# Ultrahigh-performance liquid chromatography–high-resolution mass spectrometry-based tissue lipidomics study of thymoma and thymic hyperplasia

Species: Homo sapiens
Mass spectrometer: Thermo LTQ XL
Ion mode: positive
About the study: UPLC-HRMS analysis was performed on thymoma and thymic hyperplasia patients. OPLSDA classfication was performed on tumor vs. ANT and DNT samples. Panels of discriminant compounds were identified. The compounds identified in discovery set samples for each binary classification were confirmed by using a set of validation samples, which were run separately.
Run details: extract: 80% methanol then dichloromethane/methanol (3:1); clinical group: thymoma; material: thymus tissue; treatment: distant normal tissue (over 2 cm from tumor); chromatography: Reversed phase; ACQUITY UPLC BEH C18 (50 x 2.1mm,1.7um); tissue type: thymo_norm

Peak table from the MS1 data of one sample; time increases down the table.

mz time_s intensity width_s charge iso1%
815.676 709 8.7e3 22 - -
788.924 709 8.1e3 9 2 62
788.848 709 7.8e3 20 2 48
788.575 710 8.6e4 9 1 48
788.725 710 2.4e4 16 1 42
792.624 710 2.3e4 21 - -
759.603 710 1.8e4 16 - -
196.789 710 1.7e4 7 - -
788.490 710 1.6e4 20 1 56
812.628 710 1.3e4 6 - -
788.387 710 1.2e4 9 3 153
788.422 710 1.2e4 13 3 103
788.414 710 1.1e4 15 3 110
788.857 710 1.0e4 12 1 48
789.530 710 9.8e3 10 - -
800.106 710 9.3e3 14 - -
759.688 710 8.7e3 15 - -
811.728 710 8.1e3 11 - -
788.867 710 7.5e3 21 2 50
786.105 710 7.2e3 19 - -
811.708 711 2.7e4 14 1 28
789.669 711 2.2e4 8 1 30
811.720 711 1.4e4 15 1 53
196.792 711 1.3e4 8 - -
791.643 711 1.3e4 8 - -
789.492 711 9.6e3 16 - -
788.369 711 9.3e3 11 2 72
826.567 711 8.3e3 18 - -
789.740 711 8.2e3 9 1 65
810.595 712 5.0e4 21 1 39
197.156 712 2.1e4 22 2 17
904.581 712 1.6e4 24 1 60
788.404 712 1.1e4 13 3 117
198.678 712 1.0e4 12 - -
918.684 712 9.7e3 14 1 46
789.598 713 8.1e4 12 - -
283.741 713 1.6e4 20 - -
197.407 713 1.1e4 20 - -
788.882 713 1.1e4 8 2 51
788.898 713 9.6e3 8 - -
788.345 713 8.6e3 9 2 105
197.282 713 8.5e3 15 - -
788.357 713 7.7e3 13 1 48
429.311 713 7.6e3 20 - -
789.648 714 8.1e4 12 1 28
789.571 714 2.6e4 16 - -
812.637 714 2.0e4 7 1 24
881.629 714 1.6e4 24 - -
196.787 714 1.6e4 10 - -
812.712 714 1.4e4 12 - -
790.661 714 1.3e4 10 - -
838.628 715 3.9e4 17 1 48
833.646 715 1.3e4 23 1 59
198.681 715 9.3e3 8 - -
788.941 715 9.2e3 9 2 88
788.685 716 3.7e4 19 1 48
788.555 716 2.9e4 21 1 54
788.530 716 2.0e4 16 - -
789.550 716 1.6e4 6 - -
811.739 716 9.3e3 15 1 53
788.815 716 7.3e3 8 - -
811.605 717 2.2e4 15 1 35
811.594 717 2.0e4 7 1 37
770.569 717 1.4e4 19 1 51
788.377 717 8.6e3 16 3 163
792.640 717 7.5e3 15 - -
196.785 718 1.2e4 7 - -
788.811 719 1.2e4 23 1 54
811.646 720 3.7e4 4 - -
734.604 720 1.4e4 16 1 45
788.765 720 1.3e4 20 - -
971.717 720 8.5e3 12 - -
799.635 720 8.0e3 19 - -
592.564 721 2.5e4 16 1 42
637.622 721 8.7e3 12 1 39
118.086 722 1.0e5 10 - -
970.715 723 1.4e4 17 - -
196.789 723 1.2e4 12 - -
198.681 723 9.0e3 6 - -
811.595 723 8.7e3 4 - -
855.613 725 8.0e3 20 - -
665.589 725 7.7e3 7 - -
786.608 725 7.7e3 13 1 49
798.633 726 1.5e4 20 - -
118.086 728 1.0e5 6 - -
730.572 728 1.3e4 20 1 59
664.585 728 1.2e4 17 - -
578.585 729 1.7e4 14 1 42
837.680 730 1.7e4 29 1 47
689.653 730 7.1e3 15 1 52
644.595 732 1.6e4 16 1 42
150.112 734 7.3e3 34 - -
817.637 735 1.5e4 20 - -
840.644 736 3.0e4 27 1 45
177.033 737 1.0e5 54 - -
145.169 738 7.7e4 23 - -
628.548 739 9.0e3 16 - -
136.061 742 8.5e3 30 - -
612.621 744 1.3e4 19 1 16
774.598 744 8.2e3 18 - -
646.611 745 1.7e4 27 1 38
654.564 748 1.5e4 18 1 45
611.618 749 5.3e4 17 - -
566.560 749 3.4e4 19 1 36
145.169 751 7.7e4 30 - -
680.580 753 2.9e4 16 1 40
720.551 753 1.3e4 17 1 39
652.548 753 1.1e4 19 1 44
620.595 756 1.4e4 19 1 42
610.622 756 8.2e3 19 - -
822.597 757 9.7e3 22 - -
196.792 763 7.3e3 5 - -
104.070 764 2.4e4 140 - -
768.548 764 2.1e4 21 1 42
706.596 764 2.0e4 26 1 43
606.527 765 1.0e4 5 - -
678.564 765 9.0e3 24 1 60
605.506 765 8.3e3 6 - -
796.582 766 1.9e4 15 1 47
756.631 766 1.7e4 17 1 48
791.624 766 1.3e4 21 1 48
605.515 766 1.2e4 7 1 50
196.796 766 8.3e3 15 - -
598.574 767 1.1e4 63 - -
663.649 768 2.4e4 21 1 36
614.557 768 1.9e4 17 1 32
618.591 768 1.7e4 19 1 36
862.535 768 9.7e3 17 1 42
605.526 768 8.6e3 16 - -
950.509 769 8.1e3 18 1 40
788.669 770 8.0e3 22 - -
504.512 773 2.5e4 21 1 31
581.596 775 2.2e4 19 1 34
240.268 776 8.6e3 22 - -
787.666 777 1.7e4 21 - -
167.012 778 9.8e3 81 - -
145.169 779 8.0e4 9 - -
103.122 779 3.0e4 126 - -
808.663 779 1.2e4 20 1 40
824.649 779 8.7e3 22 1 54
812.613 779 7.7e3 19 1 53
174.160 783 8.7e4 64 - -
177.033 784 1.0e5 18 - -
762.654 784 2.6e4 21 - -
100.111 784 2.2e4 109 - -
804.645 784 9.5e3 21 - -
126.054 785 9.1e3 51 - -
145.169 786 8.3e4 7 - -
607.611 786 1.9e4 32 1 36
652.548 786 1.3e4 16 1 34
866.659 786 8.2e3 25 1 51
680.580 787 3.5e4 15 1 39
761.651 788 7.5e4 18 - -
221.060 788 1.4e4 110 - -
530.527 789 1.4e4 30 1 37
250.956 790 3.6e4 126 - -
195.122 790 1.4e4 34 - -
177.033 791 9.5e4 5 - -
174.160 791 8.8e4 11 - -
844.604 791 4.2e4 41 - -
798.597 792 7.2e3 26 1 46
115.122 793 3.5e4 128 - -
845.606 795 2.0e4 64 1 27
151.096 795 7.7e3 102 - -
138.054 796 1.2e4 104 - -
117.138 797 4.8e4 129 1 4
130.158 797 2.6e4 125 - -
267.982 797 9.6e3 126 - -
104.106 798 2.5e4 125 - -
177.033 799 1.0e5 16 - -
174.160 799 9.6e4 10 - -
145.169 799 8.3e4 10 - -
324.216 799 3.1e4 84 - -
110.059 799 1.6e4 133 - -
143.154 799 9.2e3 61 - -
831.693 800 5.9e4 19 1 45
732.611 800 3.5e4 17 1 43
704.580 802 1.1e4 16 1 54
776.613 802 1.0e4 20 1 49
125.107 803 2.4e4 127 - -
195.122 803 1.3e4 42 - -
141.113 804 1.3e4 105 - -
113.107 805 3.7e4 132 - -
786.250 807 1.8e4 19 1 60
384.934 807 7.9e3 57 - -
116.106 808 1.1e4 125 - -
818.589 809 5.9e4 55 - -
766.652 809 8.0e3 37 - -
116.143 810 4.4e4 136 1 5
184.169 810 1.2e4 66 - -
130.086 815 2.0e4 128 - -
825.681 815 1.4e4 23 - -
111.091 816 2.8e4 125 - -
171.149 817 4.5e4 145 - -
802.630 817 3.6e4 22 1 48
186.043 817 1.1e4 128 - -
274.274 820 3.3e4 128 - -
819.591 821 2.6e4 56 - -
792.669 823 2.1e4 35 - -
139.122 824 8.6e3 115 - -
850.665 826 2.4e4 18 1 60
196.794 826 7.1e3 12 3 32
614.570 827 5.5e4 12 1 30
598.575 827 1.2e4 45 1 46
793.671 827 1.1e4 36 - -
829.675 827 9.8e3 27 1 76
586.539 829 3.3e4 12 1 29
460.267 831 8.6e3 118 - -
756.611 832 1.1e4 11 1 43
196.791 832 8.0e3 9 - -
662.570 834 8.7e4 10 1 29
690.601 834 4.1e4 11 1 41
358.367 834 3.7e4 80 - -
762.599 835 7.9e4 10 1 29
782.604 835 3.5e4 13 1 48
764.637 835 1.8e4 17 - -
302.305 835 1.4e4 127 - -
726.622 835 1.2e4 13 - -
330.336 836 3.1e4 126 - -
824.650 836 2.0e4 14 1 65
480.307 837 1.8e4 10 1 22
617.509 838 2.7e4 11 1 36
818.684 838 2.4e4 20 - -
665.490 838 9.2e3 11 1 30
633.483 838 8.8e3 10 1 35
384.346 839 6.3e4 30 1 16
790.652 839 1.5e4 18 - -
819.687 841 1.1e4 19 - -
765.640 841 9.7e3 21 - -
659.499 841 9.3e3 9 1 32
643.525 842 2.2e4 10 1 35
1134.784 844 4.5e4 8 1 66
1151.812 844 1.5e4 8 1 53
634.611 844 8.9e3 9 1 40
922.768 844 8.6e3 25 1 68
552.569 844 8.2e3 9 1 42
436.341 845 1.0e5 87 1 18
530.345 845 2.1e4 123 - -
730.572 845 1.7e4 18 1 44
544.455 845 1.5e4 31 1 34
709.512 845 1.4e4 27 1 28
596.596 845 1.3e4 25 1 36
920.751 845 7.8e3 22 1 66
727.622 845 7.3e3 8 1 49
826.666 846 4.0e4 10 1 51
976.815 846 1.4e4 13 1 57
388.392 846 7.9e3 29 - -
488.393 846 7.6e3 37 - -
948.783 847 2.1e4 21 1 58
828.689 847 9.0e3 6 - -
708.509 849 3.5e4 20 - -
800.652 849 3.0e4 10 1 41
760.583 849 1.9e4 11 1 39
848.694 849 1.1e4 9 1 63
974.799 849 1.1e4 12 - -
946.767 849 1.1e4 16 1 71
572.486 849 1.0e4 15 - -
664.586 850 5.0e4 7 1 32
1108.768 850 3.8e4 7 1 65
692.616 850 2.4e4 7 1 44
1125.795 850 9.8e3 7 1 53
196.793 850 8.7e3 16 - -
820.662 850 7.8e3 9 1 50
516.424 851 1.8e4 34 - -
716.638 852 1.1e4 5 1 30
766.653 852 8.8e3 8 - -
675.674 852 8.6e3 4 - -
506.527 852 7.5e3 8 - -
852.682 853 9.4e4 6 1 45
630.617 853 2.1e4 7 1 46
664.632 853 7.1e3 15 - -
813.901 854 9.5e3 8 - -
813.605 855 3.9e4 10 1 46
813.776 855 3.1e4 10 - -
825.658 855 2.7e4 8 2 148
813.570 855 2.5e4 10 1 53
813.515 855 1.5e4 8 3 98
814.816 855 1.2e4 9 1 42
688.606 855 1.1e4 10 1 45
827.163 855 8.7e3 8 - -
1017.622 855 7.3e3 10 - -
814.516 855 7.3e3 7 3 129
775.668 855 7.1e3 6 - -
883.645 856 8.0e4 9 1 46
817.707 856 1.1e4 8 - -
813.439 856 1.1e4 9 2 95
813.303 856 1.0e4 6 1 40
813.410 856 1.0e4 9 2 71
813.333 856 8.6e3 8 2 149
812.690 856 8.3e3 8 2 71
813.385 856 7.7e3 9 2 157
814.878 856 7.4e3 7 - -
814.867 856 7.4e3 12 - -
203.549 857 1.5e4 8 - -
813.453 857 1.3e4 5 3 149
851.636 857 1.2e4 9 1 57
813.980 857 1.0e4 6 1 56
813.401 857 1.0e4 9 2 96
814.025 857 9.6e3 4 2 60
813.951 857 8.8e3 8 - -
814.832 857 8.2e3 11 - -
813.340 857 8.2e3 7 - -
815.024 857 7.8e3 8 1 50
814.951 857 7.7e3 5 2 61
972.731 858 7.5e4 7 1 53
203.424 858 2.6e4 10 2 19
732.589 858 1.9e4 9 1 43
813.164 858 1.3e4 12 3 92
813.471 858 1.3e4 9 3 177
203.674 858 1.3e4 11 - -
813.355 858 1.2e4 4 2 105
814.894 858 1.2e4 7 - -
813.427 858 1.2e4 9 2 86
273.493 858 1.1e4 16 - -
813.374 858 1.0e4 7 2 116
198.688 858 1.0e4 11 - -
814.858 858 9.1e3 5 - -
813.260 858 8.2e3 8 - -
813.321 858 7.6e3 7 - -
813.737 859 3.8e4 9 1 56
892.674 859 2.1e4 8 1 51
196.795 859 1.8e4 16 - -
816.711 859 1.8e4 8 - -
817.664 859 1.6e4 4 - -
814.779 859 1.4e4 10 - -
198.685 859 1.0e4 15 - -
794.736 859 8.4e3 48 - -
814.850 859 7.8e3 11 1 65
842.660 860 5.6e4 11 1 52
787.628 860 4.4e4 8 - -
531.523 860 3.5e4 8 1 27
787.587 860 2.0e4 5 - -
813.173 860 9.8e3 8 3 126
200.132 860 8.6e3 8 - -
813.366 860 8.4e3 11 2 155
557.538 861 2.0e4 10 1 32
812.653 861 1.6e4 8 2 104
283.741 861 1.5e4 16 - -
814.652 862 3.2e4 8 - -
196.920 862 1.7e4 8 - -
800.147 862 1.4e4 7 - -
478.497 862 1.2e4 8 1 35
197.170 862 9.6e3 9 - -
866.659 862 8.4e3 9 - -
738.622 862 8.1e3 39 - -
825.621 862 7.7e3 9 1 55
867.663 862 7.7e3 8 - -
788.765 862 7.6e3 8 - -
826.677 862 7.2e3 17 1 54
809.649 863 5.6e4 7 1 35
857.629 863 4.9e4 8 1 45
594.580 863 4.8e4 7 1 28
788.637 863 3.9e4 8 1 31
647.456 863 2.4e4 9 1 53
632.632 863 1.8e4 8 1 45
788.622 863 1.2e4 10 - -
787.418 863 7.8e3 8 3 195
787.439 863 7.4e3 6 - -
628.550 864 6.1e4 9 1 33
787.712 864 5.7e4 9 - -
946.716 864 4.4e4 8 1 66
787.608 864 3.4e4 7 - -
656.581 864 3.2e4 12 1 43
787.728 864 2.8e4 5 1 54
787.539 864 1.4e4 8 - -
787.466 864 8.3e3 7 3 116
787.515 864 8.8e3 7 - -
691.669 865 4.4e4 8 1 40
787.564 865 1.3e4 8 - -
628.598 865 8.7e3 10 - -
878.696 866 1.1e4 8 1 53
664.586 866 9.8e3 9 - -
198.690 866 8.6e3 9 - -
814.636 866 7.9e3 9 - -
606.617 867 7.3e4 7 1 32
896.710 867 4.4e4 6 1 49
665.653 867 3.4e4 5 1 53
868.676 867 3.2e4 9 1 45
771.636 867 1.1e4 9 1 45
506.519 867 7.9e3 6 - -
240.268 868 6.4e4 9 1 13
521.539 868 4.2e4 8 1 27
924.741 868 3.7e4 6 1 78
595.612 869 1.3e4 11 1 30
196.796 869 9.8e3 4 - -
635.643 870 6.2e4 17 - -
266.284 870 4.1e4 8 1 15
698.253 870 3.4e4 14 1 46
780.669 870 2.0e4 9 1 40
752.638 870 1.7e4 10 1 51
547.554 870 1.6e4 16 1 42
544.455 870 1.5e4 28 - -
778.653 870 1.4e4 14 1 55
238.094 870 9.5e3 115 - -
505.508 871 8.0e4 4 1 18
956.788 871 1.9e4 12 - -
806.684 871 1.8e4 13 - -
929.760 871 1.6e4 13 - -
550.565 871 1.1e4 6 1 28
800.615 872 9.6e4 7 1 39
